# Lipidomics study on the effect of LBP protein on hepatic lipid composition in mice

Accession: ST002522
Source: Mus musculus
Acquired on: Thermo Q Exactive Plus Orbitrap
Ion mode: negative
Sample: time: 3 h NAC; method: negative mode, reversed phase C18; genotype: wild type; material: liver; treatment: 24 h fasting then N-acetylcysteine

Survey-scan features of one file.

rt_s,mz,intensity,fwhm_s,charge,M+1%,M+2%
199,315.254,9.4e4,16,-,-,-
199,766.540,8.7e4,15,-,-,-
199,337.205,8.7e4,13,-,-,-
199,524.849,7.8e4,24,-,-,-
199,700.401,7.6e4,8,-,-,-
199,544.267,7.4e4,11,-,-,-
199,460.283,7.2e4,8,-,-,-
199,270.215,6.6e4,20,-,-,-
199,440.119,6.3e4,12,-,-,-
200,929.638,6.9e5,8,1,57,19
200,235.926,6.1e5,16,-,-,-
200,390.870,5.3e5,13,1,30,13
200,945.632,4.2e5,11,1,47,-
200,395.153,3.8e5,20,-,-,-
200,429.266,3.7e5,15,1,25,-
200,514.893,3.4e5,31,-,-,-
200,447.146,3.1e5,20,-,-,-
200,248.961,2.8e5,37,-,-,-
200,656.397,2.8e5,16,1,43,-
200,668.278,2.7e5,12,-,-,-
200,473.306,2.7e5,16,1,35,-
200,294.179,2.4e5,46,-,-,-
200,534.154,2.3e5,17,-,-,-
200,689.517,2.1e5,11,1,42,-
200,662.261,2.0e5,12,1,30,-
200,580.285,1.8e5,9,-,-,-
200,422.162,1.8e5,19,-,-,-
200,451.115,1.7e5,17,-,-,-
200,414.127,1.5e5,23,-,-,-
200,594.274,1.4e5,12,-,-,-
200,221.024,1.4e5,12,-,-,-
200,368.263,1.3e5,11,-,-,-
200,954.664,1.2e5,13,1,96,-
200,462.880,1.0e5,28,-,-,-
200,591.385,1.0e5,9,-,-,-
200,804.252,9.1e4,13,-,-,-
200,386.237,8.5e4,13,-,-,-
200,340.203,8.3e4,11,-,-,-
200,216.007,8.3e4,23,-,-,-
200,458.117,8.2e4,15,-,-,-
200,692.620,8.0e4,21,-,-,-
200,589.334,7.7e4,5,-,-,-
200,327.217,6.9e4,12,-,-,-
200,277.145,6.1e4,25,-,-,-
201,408.161,6.7e5,19,1,31,-
201,242.943,5.4e5,28,-,-,-
201,249.978,4.7e5,16,-,-,-
201,600.291,4.5e5,11,1,30,-
201,637.390,4.1e5,9,-,-,-
201,325.238,2.5e5,13,-,-,-
201,663.502,2.5e5,12,1,40,-
201,243.062,2.3e5,15,-,-,-
201,613.335,2.0e5,19,1,48,-
201,959.649,1.9e5,9,-,-,-
201,865.712,1.9e5,9,1,67,-
201,470.160,1.8e5,12,-,-,-
201,371.241,1.7e5,15,-,-,-
201,294.953,1.7e5,16,-,-,-
201,511.304,1.6e5,11,-,-,-
201,630.479,1.4e5,8,-,-,-
201,449.310,1.4e5,17,-,-,-
201,798.235,1.4e5,12,-,-,-
201,405.266,1.3e5,11,-,-,-
201,776.516,1.2e5,11,-,-,-
201,436.319,1.1e5,9,-,-,-
201,257.919,1.0e5,13,-,-,-
201,624.389,1.0e5,9,-,-,-
201,509.288,9.9e4,9,-,-,-
201,810.492,9.8e4,17,-,-,-
201,338.197,9.5e4,20,-,-,-
201,644.852,9.0e4,19,-,-,-
201,369.265,8.4e4,7,-,-,-
201,525.302,8.3e4,12,-,-,-
201,388.875,8.0e4,8,-,-,-
201,397.226,7.9e4,7,-,-,-
201,866.222,7.9e4,12,-,-,-
201,762.507,6.3e4,12,-,-,-
201,289.068,5.8e4,12,-,-,-
201,439.118,5.8e4,13,-,-,-
201,421.278,5.3e4,16,-,-,-
203,631.476,5.8e5,11,1,41,-
203,362.941,2.1e5,16,-,-,-
203,491.190,1.9e5,16,-,-,-
203,576.864,1.7e5,20,-,-,-
203,372.902,1.5e5,33,-,-,-
203,461.201,1.5e5,11,-,-,-
203,402.885,1.4e5,13,-,-,-
203,221.154,1.2e5,27,-,-,-
203,785.536,1.1e5,12,-,-,-
203,493.242,1.1e5,8,-,-,-
203,309.207,1.0e5,20,-,-,-
203,441.208,9.2e4,11,-,-,-
203,691.533,8.2e4,15,-,-,-
203,588.899,7.8e4,9,-,-,-
203,598.856,7.7e4,26,-,-,-
203,203.060,7.2e4,31,-,-,-
203,667.398,6.4e4,9,-,-,-
203,247.118,5.3e4,25,-,-,-
204,402.301,7.6e5,8,1,31,-
204,316.948,3.2e5,36,-,-,-
204,611.374,2.8e5,15,1,32,-
204,236.105,2.1e5,30,-,-,-
204,582.881,1.9e5,17,-,-,-
204,455.113,1.8e5,20,-,-,-
204,339.254,1.8e5,16,-,-,-
204,393.894,1.4e5,15,-,-,-
204,288.936,1.3e5,23,-,-,-
204,328.904,1.2e5,38,-,-,-
204,522.195,1.0e5,15,-,-,-
204,391.225,1.0e5,31,-,-,-
204,322.887,9.5e4,20,-,-,-
204,778.526,9.3e4,7,-,-,-
204,421.226,9.0e4,15,-,-,-
204,708.488,8.0e4,9,-,-,-
204,396.137,7.9e4,11,-,-,-
204,398.886,7.5e4,11,-,-,-
204,333.135,6.0e4,20,-,-,-
204,211.133,5.8e4,9,-,-,-
205,452.923,2.4e5,34,-,-,-
205,562.314,2.1e5,12,-,-,-
205,436.283,1.7e5,5,-,-,-
205,535.156,1.0e5,16,-,-,-
205,415.208,8.2e4,13,-,-,-
205,468.896,5.9e4,27,-,-,-
205,538.132,5.5e4,12,-,-,-
207,879.632,2.6e5,18,-,-,-
207,980.676,2.2e5,8,1,62,-
207,449.270,1.3e5,11,-,-,-
207,683.394,8.0e4,10,-,-,-
208,853.617,2.8e5,10,1,44,-
208,587.355,1.7e5,7,-,-,-
208,660.276,1.5e5,8,1,38,-
208,530.867,9.8e4,33,-,-,-
208,620.375,8.9e4,6,1,35,-
208,518.352,7.4e4,7,-,-,-
208,380.317,7.0e4,10,-,-,-
208,630.301,6.8e4,11,-,-,-
208,878.635,6.2e4,8,-,-,-
208,781.507,5.5e4,8,-,-,-
208,698.288,5.3e4,8,-,-,-
209,466.331,2.6e5,8,-,-,-
209,895.517,1.3e5,7,1,49,-
209,597.278,1.2e5,8,-,-,-
209,314.252,7.1e4,11,-,-,-
209,947.619,6.6e4,14,-,-,-
209,511.216,5.9e4,8,-,-,-
209,361.164,5.6e4,18,-,-,-
209,852.620,5.1e4,9,-,-,-
209,313.202,5.1e4,8,-,-,-
211,708.407,8.3e5,8,1,54,-
211,692.411,3.6e5,9,1,60,-
211,341.142,2.0e5,10,-,-,-
211,448.148,1.1e5,23,-,-,-
211,595.279,1.1e5,12,-,-,-
211,643.265,1.1e5,9,1,36,-
211,744.423,1.0e5,9,1,33,-
211,598.276,1.0e5,9,1,50,-
211,615.278,9.3e4,8,-,-,-
211,491.321,9.2e4,8,-,-,-
211,845.608,9.0e4,8,1,60,-
211,614.271,9.0e4,9,-,-,-
211,553.459,7.9e4,11,-,-,-
211,711.415,6.8e4,6,-,-,-
211,527.353,5.7e4,8,-,-,-
211,706.390,5.5e4,10,-,-,-
211,707.392,5.2e4,6,-,-,-
212,629.346,3.6e5,10,1,40,-
212,600.371,1.5e5,10,1,40,-
212,673.342,1.4e5,10,-,-,-
212,742.429,8.9e4,7,-,-,-
212,353.143,6.1e4,15,-,-,-
212,414.226,5.4e4,8,-,-,-
212,465.223,5.4e4,11,-,-,-
214,758.422,2.5e5,8,1,67,-
214,427.178,1.2e5,11,1,35,-
214,573.358,1.1e5,14,1,43,-
214,458.177,8.8e4,11,-,-,-
214,445.169,8.2e4,10,-,-,-
214,428.162,5.9e4,25,-,-,-
215,474.172,4.0e5,12,1,37,-
215,880.635,1.3e5,18,1,51,-
215,784.438,8.7e4,7,-,-,-
215,785.441,7.4e4,7,-,-,-
215,732.406,6.3e4,12,-,-,-
216,684.407,4.6e5,15,1,61,19
216,734.423,4.3e5,9,1,56,25
216,718.427,1.4e5,8,-,-,-
216,719.430,1.1e5,7,-,-,-
216,500.187,1.0e5,9,1,38,-
216,905.648,1.0e5,9,1,63,-
216,921.534,9.8e4,11,-,-,-
216,544.369,6.9e4,8,-,-,-
216,612.375,6.3e4,5,-,-,-
216,603.344,6.3e4,8,-,-,-
218,455.190,5.2e5,11,1,35,7
218,626.385,2.8e5,11,1,39,-
218,355.264,2.8e5,9,1,26,-
218,624.292,2.1e5,10,1,47,-
218,621.295,1.8e5,10,1,34,90
218,325.275,1.7e5,11,1,23,-
218,613.370,1.7e5,8,1,45,-
218,481.332,1.7e5,10,-,-,-
218,428.317,1.4e5,9,1,39,-
218,760.437,1.3e5,8,-,-,-
218,482.336,1.0e5,8,-,-,-
218,217.119,7.7e4,16,-,-,-
218,871.625,7.5e4,8,1,63,-
218,1091.731,6.7e4,5,-,-,-
218,807.524,6.6e4,8,-,-,-
218,946.541,6.0e4,14,-,-,-
218,687.335,5.3e4,11,-,-,-
218,505.335,5.2e4,11,-,-,-
219,710.422,5.8e5,8,1,55,14
219,305.248,5.2e5,14,1,22,-
219,699.358,3.8e5,11,1,36,-
219,669.281,2.3e5,10,1,34,-
219,403.179,2.2e5,11,1,28,-
219,668.412,2.2e5,11,1,52,23
219,694.428,2.0e5,8,1,45,-
219,641.293,1.7e5,10,1,61,-
219,686.291,1.6e5,10,1,33,-
219,640.286,1.5e5,10,-,-,-
219,421.169,1.5e5,12,1,21,-
219,492.182,1.5e5,7,-,-,-
219,947.550,1.2e5,10,1,60,-
219,893.649,8.9e4,8,1,76,-
219,672.407,8.6e4,7,1,64,-
219,473.161,8.0e4,8,-,-,-
219,1124.375,7.3e4,11,-,-,-
219,610.275,7.1e4,7,-,-,-
219,229.144,6.5e4,289,-,-,-
219,475.339,5.7e4,5,-,-,-
219,340.268,5.1e4,8,-,-,-
220,450.172,8.5e5,14,1,33,8
220,434.176,1.6e5,17,1,34,-
220,412.156,1.4e5,14,-,-,-
220,727.348,9.7e4,10,1,37,-
220,599.374,8.0e4,10,-,-,-
220,646.391,7.9e4,12,-,-,-
222,367.158,5.9e5,14,1,23,-
222,200.858,1.8e5,6,-,-,-
222,440.142,7.8e4,12,-,-,-
222,368.317,6.8e4,12,-,-,-
222,713.351,6.4e4,12,-,-,-
222,258.900,6.0e4,7,-,-,-
222,564.149,5.5e4,11,-,-,-
222,298.247,5.3e4,53,-,-,-
222,408.177,5.1e4,8,-,-,-
229,533.292,4.3e5,13,1,33,6
229,601.280,1.0e5,13,1,37,-
229,500.396,6.7e4,13,1,34,-
230,550.282,1.1e5,11,1,27,-
230,448.156,5.9e4,18,1,33,-
231,630.380,2.1e5,11,1,32,7
231,725.374,5.7e4,9,1,32,-
233,613.390,5.8e5,13,1,38,9
233,603.361,4.0e5,11,-,-,-
233,403.264,2.4e5,11,1,30,-
233,681.377,2.3e5,11,1,37,-
233,567.384,1.7e5,13,1,35,-
233,605.358,1.5e5,10,-,-,-
234,859.537,9.0e4,13,1,59,21
237,596.394,4.2e5,13,1,29,7
237,393.174,8.3e4,11,-,-,-
239,739.367,1.9e5,10,1,50,21
239,625.390,1.1e5,18,1,51,-
239,615.361,7.0e4,10,1,39,36
239,689.352,6.4e4,11,1,48,-
239,1126.375,5.4e4,35,-,-,-
240,478.330,1.1e5,15,1,29,-
241,305.248,2.8e5,14,1,21,-
241,736.438,1.8e5,8,1,68,22
241,710.422,1.6e5,10,1,56,-
241,622.410,5.8e4,13,-,-,-
243,476.187,8.9e5,8,1,32,7
243,460.192,1.9e5,10,1,33,-
243,447.184,1.7e5,8,1,33,-
243,466.158,9.6e4,7,1,34,-
243,694.428,6.0e4,10,1,55,-
244,762.454,6.8e5,7,1,60,21
244,429.195,1.9e5,10,1,27,-
244,509.145,5.3e4,8,-,-,-
246,746.459,1.9e5,7,1,52,20
246,450.163,1.2e5,6,-,-,-
247,686.422,8.5e5,7,1,54,13
247,447.333,5.6e5,10,1,23,-
247,670.428,3.6e5,10,1,61,19
247,437.304,3.3e5,7,1,20,34
247,518.198,1.8e5,11,1,35,-
247,634.391,1.7e5,11,1,35,-
247,399.251,1.5e5,10,1,29,-
247,618.397,8.7e4,10,-,-,-
247,529.209,6.1e4,10,-,-,-
247,586.186,5.8e4,10,-,-,-
248,479.195,1.6e5,8,1,33,34
248,513.232,8.9e4,11,-,-,-
248,585.402,7.6e4,14,-,-,-
248,609.401,6.6e4,10,-,-,-
248,467.240,6.5e4,12,-,-,-
248,665.555,5.3e4,6,-,-,-
250,522.193,1.3e5,10,-,-,-
250,398.161,1.1e5,11,-,-,-
250,767.622,1.1e5,7,-,-,-
250,338.197,7.8e4,27,-,-,-
250,694.568,7.6e4,10,-,-,-
250,548.297,7.5e4,26,-,-,-
250,493.241,7.3e4,15,-,-,-
250,807.574,6.4e4,8,-,-,-
250,414.119,6.2e4,8,-,-,-
250,406.881,5.6e4,27,-,-,-
250,238.913,5.2e4,12,-,-,-
251,1470.182,6.9e5,7,1,79,37
251,353.164,6.9e5,12,1,18,-
251,353.270,4.6e5,10,1,25,-
251,456.218,3.7e5,12,-,-,-
251,457.226,3.6e5,11,-,-,-
251,373.240,2.3e5,10,1,29,-
251,433.113,2.3e5,12,1,15,-
251,763.552,2.1e5,12,1,51,-
251,427.114,1.5e5,12,-,-,-
251,221.154,1.2e5,31,-,-,-
251,794.593,1.2e5,10,-,-,-
251,429.113,1.1e5,11,-,-,-
251,468.896,1.1e5,25,-,-,-
251,721.580,9.9e4,16,-,-,-
251,371.901,9.7e4,24,-,-,-
251,781.556,9.1e4,10,1,54,-
251,404.882,8.1e4,24,-,-,-
251,1442.151,7.8e4,8,1,56,-
251,561.359,7.7e4,18,-,-,-
251,500.228,7.7e4,8,-,-,-
251,712.460,7.2e4,7,-,-,-
251,326.903,6.9e4,31,-,-,-
251,826.561,6.6e4,18,-,-,-
251,361.164,6.2e4,15,-,-,-
251,300.920,5.9e4,20,-,-,-
251,762.555,5.8e4,8,-,-,-
251,473.307,5.5e4,21,-,-,-
251,804.576,5.2e4,8,-,-,-
253,514.893,6.0e5,30,-,-,-
253,467.320,5.5e5,14,1,31,-
253,440.224,3.9e5,12,1,36,-
253,473.269,3.1e5,7,-,-,-
253,695.564,3.0e5,22,1,53,-
253,371.153,3.0e5,11,1,20,-
253,575.374,2.9e5,11,1,36,-
253,1469.183,2.7e5,8,-,-,-
253,520.910,2.6e5,30,-,-,-
253,583.476,2.5e5,8,1,43,-
253,576.864,2.5e5,29,-,-,-
253,236.105,2.3e5,26,-,-,-
253,430.114,1.9e5,12,-,-,-
253,445.275,1.8e5,8,-,-,-
253,423.146,1.8e5,12,1,31,-
253,608.397,1.8e5,10,-,-,-
253,588.898,1.6e5,30,-,-,-
253,492.195,1.4e5,11,-,-,-
253,644.852,1.3e5,22,-,-,-
253,859.573,1.3e5,8,-,-,-
253,467.189,1.3e5,11,-,-,-
253,402.885,1.3e5,26,-,-,-
253,570.211,1.3e5,10,-,-,-
253,592.402,1.3e5,8,-,-,-
253,436.322,1.2e5,11,-,-,-
253,414.305,1.0e5,10,-,-,-
253,390.127,9.6e4,11,-,-,-
253,529.368,9.4e4,11,1,52,-
253,440.172,9.1e4,11,-,-,-
253,807.558,8.8e4,11,-,-,-
253,311.202,8.6e4,31,-,-,-
253,787.553,6.8e4,8,-,-,-
253,372.138,6.7e4,11,-,-,-
253,600.855,6.7e4,16,-,-,-
253,417.118,6.6e4,10,-,-,-
253,372.244,6.6e4,8,-,-,-
253,1468.173,6.6e4,8,-,-,-
253,727.408,6.4e4,7,-,-,-
253,576.329,6.3e4,12,-,-,-
253,446.161,6.3e4,6,-,-,-
253,719.565,5.9e4,11,-,-,-
253,391.209,5.7e4,6,-,-,-
253,834.551,5.4e4,15,-,-,-
253,494.192,5.4e4,6,-,-,-
254,384.161,4.5e5,12,1,26,-
254,452.923,3.8e5,30,-,-,-
254,248.961,3.7e5,30,-,-,-
254,510.154,3.4e5,10,1,25,-
254,808.574,3.4e5,12,1,55,15
254,582.881,3.0e5,30,-,-,-
254,256.955,2.7e5,16,-,-,-
254,362.941,2.2e5,29,-,-,-
254,226.966,1.8e5,25,-,-,-
254,294.953,1.5e5,26,-,-,-
254,393.894,1.2e5,25,-,-,-
254,598.855,1.2e5,29,-,-,-
254,277.123,1.1e5,23,-,-,-
254,347.241,1.0e5,10,-,-,-
254,594.837,9.7e4,29,-,-,-
254,210.949,9.7e4,23,-,-,-
254,639.407,9.2e4,11,-,-,-
